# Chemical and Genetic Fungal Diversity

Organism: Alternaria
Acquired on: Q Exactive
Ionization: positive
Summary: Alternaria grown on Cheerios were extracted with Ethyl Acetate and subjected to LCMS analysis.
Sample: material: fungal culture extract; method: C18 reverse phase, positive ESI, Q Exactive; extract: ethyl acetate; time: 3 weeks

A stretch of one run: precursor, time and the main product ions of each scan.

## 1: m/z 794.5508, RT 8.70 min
184.0730: 10, 220.0939: 64, 221.0971: 3, 319.2234: 51, 320.2267: 6, 579.4366: 4, 597.4473: 100, 598.4508: 23, 794.5508: 45

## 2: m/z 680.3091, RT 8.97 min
364.0707: 13, 412.1556: 37, 421.1404: 13, 438.1432: 22, 465.1307: 100, 466.1335: 15, 609.2599: 83, 610.2628: 18, 637.2912: 26, 680.3090: 37

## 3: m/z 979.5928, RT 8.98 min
306.2781: 2, 347.0936: 2, 365.1041: 5, 421.1304: 3, 537.3021: 34, 538.3054: 5, 699.3528: 44, 700.3561: 8, 817.5403: 5, 979.5927: 100

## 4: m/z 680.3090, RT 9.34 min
364.0706: 12, 412.1557: 36, 421.1406: 12, 438.1431: 21, 465.1307: 100, 466.1334: 13, 609.2598: 81, 610.2627: 15, 637.2913: 25, 680.3087: 38

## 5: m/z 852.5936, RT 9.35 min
220.0939: 51, 221.0975: 3, 319.2233: 14, 375.2497: 6, 655.4885: 100, 656.4919: 24, 852.5919: 41

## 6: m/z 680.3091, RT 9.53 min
412.1558: 36, 421.1410: 14, 438.1430: 21, 440.1874: 12, 465.1307: 100, 466.1336: 13, 609.2598: 85, 610.2632: 16, 637.2912: 27, 680.3104: 42

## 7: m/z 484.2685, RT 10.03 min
133.1010: 5, 139.0387: 5, 154.0494: 9, 165.0542: 40, 205.0854: 4, 210.1121: 9, 231.1012: 7, 232.1086: 6, 287.1635: 100, 288.1667: 12

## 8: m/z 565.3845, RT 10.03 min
139.0387: 8, 165.0542: 45, 184.1691: 7, 205.0854: 6, 209.1319: 5, 231.1010: 8, 232.1086: 6, 287.1635: 100, 288.1668: 10, 565.3845: 84

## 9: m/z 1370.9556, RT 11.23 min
383.1394: 14, 439.2018: 43, 495.2645: 100, 496.2679: 30, 551.3272: 49, 552.3307: 17, 607.3892: 44, 608.3928: 16, 663.4512: 68, 664.4547: 30

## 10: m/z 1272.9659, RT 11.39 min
610.5142: 100, 611.5175: 18, 685.4317: 20, 686.4355: 4

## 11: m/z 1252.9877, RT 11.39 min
306.2783: 100, 307.2820: 44, 308.2931: 17, 324.2887: 34, 439.2017: 26, 495.2642: 43, 496.2676: 37, 551.3270: 20, 552.3307: 19, 608.3930: 19

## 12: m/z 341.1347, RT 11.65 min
60.0447: 3, 83.0855: 3, 95.0854: 3, 97.1012: 3, 121.1017: 2, 280.2633: 3, 286.1293: 3, 298.2739: 3, 303.1583: 2, 341.1362: 100

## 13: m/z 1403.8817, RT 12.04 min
347.0936: 5, 509.1461: 6, 519.2913: 4, 521.3066: 4, 567.1875: 6, 843.3939: 10, 845.4092: 20, 1123.6346: 18, 1124.6366: 4, 1403.8802: 100

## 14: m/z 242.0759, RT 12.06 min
90.9763: 4, 106.9503: 76, 184.8887: 8, 199.1153: 17, 200.0315: 9, 200.1175: 73, 200.2372: 11, 200.8627: 4, 201.1190: 11, 242.0758: 100

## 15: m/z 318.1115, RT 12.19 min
153.0180: 6, 207.0647: 6, 254.0690: 13, 272.0800: 100, 273.0837: 6, 277.0854: 7, 290.0904: 28, 295.0957: 35, 301.1426: 10, 318.1118: 9

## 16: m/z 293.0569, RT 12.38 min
158.9736: 8, 201.0905: 7, 229.0856: 23, 239.0693: 6, 257.0803: 100, 258.0836: 8, 270.0417: 29, 275.0909: 39, 288.0522: 35, 293.0574: 24
